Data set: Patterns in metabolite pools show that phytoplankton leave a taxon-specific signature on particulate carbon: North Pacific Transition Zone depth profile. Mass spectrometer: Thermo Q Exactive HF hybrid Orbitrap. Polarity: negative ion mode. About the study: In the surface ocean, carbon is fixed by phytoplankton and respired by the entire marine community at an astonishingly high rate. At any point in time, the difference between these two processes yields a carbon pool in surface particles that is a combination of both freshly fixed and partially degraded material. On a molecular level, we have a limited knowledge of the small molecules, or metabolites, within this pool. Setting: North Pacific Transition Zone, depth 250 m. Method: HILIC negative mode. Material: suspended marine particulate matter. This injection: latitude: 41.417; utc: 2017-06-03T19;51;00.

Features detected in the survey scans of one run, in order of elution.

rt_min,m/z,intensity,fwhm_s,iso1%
17.28,348.870,2.9e5,31,-
17.28,124.051,1.8e5,7,-
17.28,82.040,1.6e5,10,-
17.28,88.003,1.3e5,28,-
17.28,138.066,1.0e5,9,-
17.29,227.554,2.3e5,38,-
17.29,61.009,1.9e5,20,-
17.29,302.034,8.6e4,6,-
17.31,81.045,1.7e5,17,-
17.31,97.972,1.1e5,12,-
17.31,118.903,1.1e5,14,-
17.32,107.933,1.2e5,9,-
17.32,111.019,1.2e5,7,-
17.35,194.931,2.9e5,72,-
17.38,132.056,4.5e5,16,-
17.38,61.003,4.0e5,18,-
17.38,61.027,3.3e5,12,-
17.38,91.039,1.4e5,23,-
17.38,130.040,1.2e5,12,-
17.40,60.978,2.0e5,27,-
17.40,60.976,1.7e5,15,-
17.40,150.067,1.3e5,8,-
17.41,346.873,3.5e5,30,-
17.43,216.830,1.3e5,33,-
17.43,143.071,8.9e4,6,-
17.46,92.024,2.6e5,8,-
17.46,136.051,2.0e5,25,-
17.48,118.903,1.1e5,11,-
17.49,171.139,1.2e5,20,-
17.54,132.867,1.2e5,24,-
17.55,339.905,4.3e5,30,-
17.57,212.835,3.1e5,36,-
17.58,138.937,1.1e5,12,-
17.60,226.054,1.8e5,32,-
17.60,60.974,1.8e5,10,-
17.60,117.018,1.3e5,15,-
17.61,116.934,4.6e5,192,-
17.61,137.940,3.1e5,40,-
17.61,81.045,2.1e5,20,-
17.61,107.024,2.0e5,14,-
17.61,95.024,1.6e5,25,-
17.61,97.040,1.6e5,9,-
17.61,114.019,9.5e4,13,-
17.63,138.019,1.5e5,27,-
17.63,159.067,1.3e5,8,-
17.63,216.830,1.2e5,7,-
17.63,191.975,1.2e5,18,-
17.63,184.007,9.8e4,14,-
17.65,61.004,2.8e5,31,-
17.65,61.009,2.3e5,30,-
17.65,60.979,2.2e5,17,-
17.66,192.972,1.2e5,10,-
17.66,302.034,9.1e4,6,-
17.68,145.051,3.6e5,14,-
17.68,105.045,2.8e5,10,-
17.68,120.056,2.5e5,13,-
17.68,157.051,1.9e5,11,-
17.68,171.067,1.7e5,38,-
17.69,82.029,3.1e5,17,-
17.69,150.067,2.5e5,22,-
17.69,121.051,2.1e5,20,-
17.69,118.040,1.8e5,20,-
17.69,124.051,1.5e5,22,-
17.69,116.906,1.2e5,31,-
17.69,158.008,1.1e5,22,-
17.72,176.932,9.6e4,8,-
17.74,64.000,1.4e5,12,-
17.74,118.903,1.2e5,12,-
17.75,209.009,3.1e5,8,-
17.75,165.019,1.9e5,8,-
17.75,136.891,1.8e5,10,-
17.75,100.925,1.1e5,7,-
17.75,187.905,1.1e5,7,-
17.75,172.976,9.1e4,6,-
17.77,249.977,2.2e5,18,-
17.77,171.138,1.4e5,6,-
17.77,216.854,1.3e5,6,-
17.78,194.906,3.6e5,9,-
17.78,118.926,2.0e5,9,-
17.81,144.915,1.2e5,6,-
17.86,74.024,2.0e5,25,-
17.86,143.071,1.4e5,5,-
17.86,192.972,1.2e5,12,-
17.88,60.974,2.0e5,30,-
17.88,88.003,1.6e5,22,-
17.89,64.000,1.5e5,6,-
17.91,213.073,1.2e5,21,-
17.91,112.998,9.1e4,15,-
17.91,172.976,8.2e4,6,-
17.94,138.019,1.3e5,9,-
17.95,134.035,2.3e5,11,-
17.97,175.062,1.2e5,7,-
17.98,227.552,2.3e5,29,-
18.00,60.979,2.0e5,12,-
18.00,107.043,1.7e5,7,-
18.01,252.921,1.5e5,16,-
18.01,226.054,1.1e5,6,-
18.03,112.936,1.4e5,8,-
18.03,184.007,1.0e5,10,-
18.05,64.000,1.3e5,6,-
18.05,139.006,1.2e5,11,-
18.06,140.965,1.7e5,15,-
18.08,172.976,8.7e4,7,-
18.09,216.831,9.2e4,5,-
18.11,61.027,3.4e5,37,-
18.12,61.998,1.8e5,6,-
18.12,118.903,1.2e5,13,-
18.15,114.019,1.5e5,8,-
18.17,61.003,2.7e5,10,-
18.18,61.009,2.3e5,16,-
18.20,125.899,4.4e5,34,-
18.20,159.067,2.0e5,16,-
18.20,132.867,1.1e5,14,-
18.21,123.055,2.2e5,59,-
18.21,171.139,1.4e5,42,-
18.21,121.040,1.3e5,9,-
18.23,60.974,2.3e5,28,-
18.23,116.906,1.0e5,12,-
18.26,61.005,1.6e5,14,-
18.26,186.078,1.2e5,14,-
18.28,99.925,1.2e5,5,-
18.29,60.979,1.3e5,8,-
18.31,157.015,1.7e5,54,-
18.34,86.024,2.4e5,22,-
18.34,60.957,2.4e5,8,-
18.34,131.035,2.3e5,33,-
18.34,98.024,2.1e5,81,-
18.34,93.008,1.8e5,11,-
18.34,189.078,1.8e5,9,-
18.34,108.019,1.5e5,6,-
18.34,100.039,1.3e5,10,-
18.34,94.029,9.9e4,10,-
18.34,111.019,8.9e4,6,-
18.35,216.831,1.3e5,15,-
18.37,133.051,1.8e5,30,-
18.37,112.998,9.6e4,6,-
18.38,138.019,7.3e4,9,-
18.45,61.010,1.8e5,7,-
18.45,117.040,1.2e5,4,-
18.46,227.555,2.4e5,18,-
18.49,130.040,2.3e5,19,-
18.52,112.998,9.5e4,7,-
18.54,122.035,4.2e5,9,-
18.54,95.024,2.6e5,13,-
18.54,74.024,1.7e5,10,-
18.54,125.035,1.5e5,7,-
18.54,99.019,1.3e5,10,-
18.55,107.024,3.3e5,8,-
18.55,123.055,2.8e5,9,-
18.55,110.035,2.0e5,6,-
18.55,147.067,1.7e5,9,-
18.55,157.051,1.6e5,24,-
18.57,226.055,1.5e5,18,-
18.58,61.027,3.6e5,18,-
18.58,61.036,3.3e5,33,-
18.58,121.051,2.7e5,20,-
18.58,139.006,1.2e5,6,-
18.60,61.007,2.4e5,20,-
18.60,60.974,2.3e5,23,-
18.60,64.000,2.0e5,9,-
18.61,61.004,1.8e5,6,-
18.61,157.015,1.6e5,17,-
18.66,60.979,1.8e5,19,-
18.68,92.959,1.3e5,5,-
18.69,116.906,8.6e4,8,-
18.72,138.019,1.5e5,20,-
18.74,175.062,2.7e5,6,-
18.74,110.035,2.3e5,3,-
18.74,147.067,2.0e5,7,-
18.74,114.019,1.7e5,6,-
18.74,137.035,1.6e5,8,-
18.74,111.055,1.2e5,7,-
18.75,61.037,1.5e5,17,-
18.77,88.003,1.3e5,18,-
18.81,212.835,2.6e5,26,-
18.81,171.139,1.2e5,8,-
18.83,227.551,2.2e5,31,-
18.83,107.933,1.9e5,47,-
18.83,91.039,1.5e5,11,-
18.83,213.074,1.1e5,22,-
18.83,302.035,9.8e4,6,-
18.85,214.833,2.9e5,53,-
18.85,216.830,1.2e5,19,-
18.85,136.939,1.1e5,10,-
18.88,61.027,3.8e5,25,-
18.89,346.873,3.0e5,87,-
18.89,117.019,1.1e5,8,-
18.91,105.045,4.1e5,6,-
18.91,163.062,4.1e5,7,-
18.91,107.024,4.0e5,6,-
18.91,150.067,3.8e5,6,-
18.91,82.040,3.6e5,6,-
18.91,124.051,3.5e5,4,-
18.91,118.040,2.7e5,6,-
18.91,121.051,2.6e5,16,-
18.91,81.045,2.5e5,16,-
18.91,98.024,2.4e5,11,-
18.91,111.055,2.2e5,6,-
18.91,121.040,1.9e5,14,-
18.91,138.066,1.9e5,16,-
